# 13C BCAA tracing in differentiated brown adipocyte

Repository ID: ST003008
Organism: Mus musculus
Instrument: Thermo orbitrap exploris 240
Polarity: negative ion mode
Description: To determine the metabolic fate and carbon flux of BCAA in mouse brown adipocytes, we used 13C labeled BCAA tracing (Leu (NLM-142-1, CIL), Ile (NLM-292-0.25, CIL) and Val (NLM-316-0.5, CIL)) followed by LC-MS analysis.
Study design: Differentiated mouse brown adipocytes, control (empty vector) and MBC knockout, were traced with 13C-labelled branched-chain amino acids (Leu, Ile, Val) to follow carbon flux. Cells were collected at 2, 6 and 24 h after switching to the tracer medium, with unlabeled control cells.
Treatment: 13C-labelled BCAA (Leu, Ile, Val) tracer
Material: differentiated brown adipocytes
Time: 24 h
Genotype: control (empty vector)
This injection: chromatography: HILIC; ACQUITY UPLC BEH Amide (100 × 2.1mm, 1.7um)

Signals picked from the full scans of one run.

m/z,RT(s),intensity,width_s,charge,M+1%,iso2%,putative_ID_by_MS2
202.0788,18,1.0e7,4,1,14,-,
202.0788,22,6.8e6,2,1,15,-,
265.1480,32,5.0e6,1,1,12,5,C12H26O4S [M-H]-
255.2330,33,7.0e6,4,1,17,-,
283.2644,33,5.3e6,3,1,19,2,
250.1449,33,4.2e6,2,1,14,-,
473.2825,33,2.9e6,1,1,31,5,
485.2825,33,2.6e6,2,1,32,7,
204.9465,33,2.1e6,2,1,9,61,
337.1974,33,1.3e6,1,1,16,-,
339.1993,33,4.0e7,3,1,20,4,
155.0018,33,2.7e6,2,-,-,-,C3H7O5S-
375.1727,33,2.2e6,2,1,24,-,
407.1870,33,2.1e6,2,1,23,-,
325.1844,33,1.2e8,2,1,19,4,C18H29O3S-
311.1688,33,1.2e8,3,1,18,4,C17H27O3S-
281.1347,33,1.3e7,2,1,11,5,
393.1714,33,1.8e6,3,1,22,-,C19H30NaO5S-
116.9286,33,1.8e6,11,-,-,-,
89.0244,33,1.5e6,3,1,5,-,C3H5O3-
297.1531,34,6.6e7,3,1,18,4,
272.1194,34,1.5e6,3,2,31,-,
267.1191,35,7.7e6,3,-,-,-,
112.9878,36,4.4e6,4,-,-,-,
239.0877,36,3.9e6,3,-,-,-,
283.1106,36,1.7e6,3,-,-,-,
253.1034,36,1.5e6,3,-,-,-,
309.1532,36,1.3e6,4,1,19,-,C17H25O3S-
339.2324,36,7.0e7,3,1,25,-,
273.1273,36,2.2e7,3,2,25,-,
165.0409,36,9.9e6,3,-,-,-,
205.1598,36,7.5e6,3,-,-,-,
242.0130,36,6.3e6,4,1,10,-,C9H8NO5S-
233.1548,36,4.5e6,3,-,-,-,
359.0624,36,3.4e6,3,-,-,-,
777.4085,36,2.3e6,3,-,-,-,
274.1253,36,1.8e6,3,2,28,-,
497.0766,36,1.8e6,3,1,31,-,
203.0021,36,1.7e6,3,-,-,-,C7H7O5S-
418.2233,36,1.4e6,3,-,-,-,
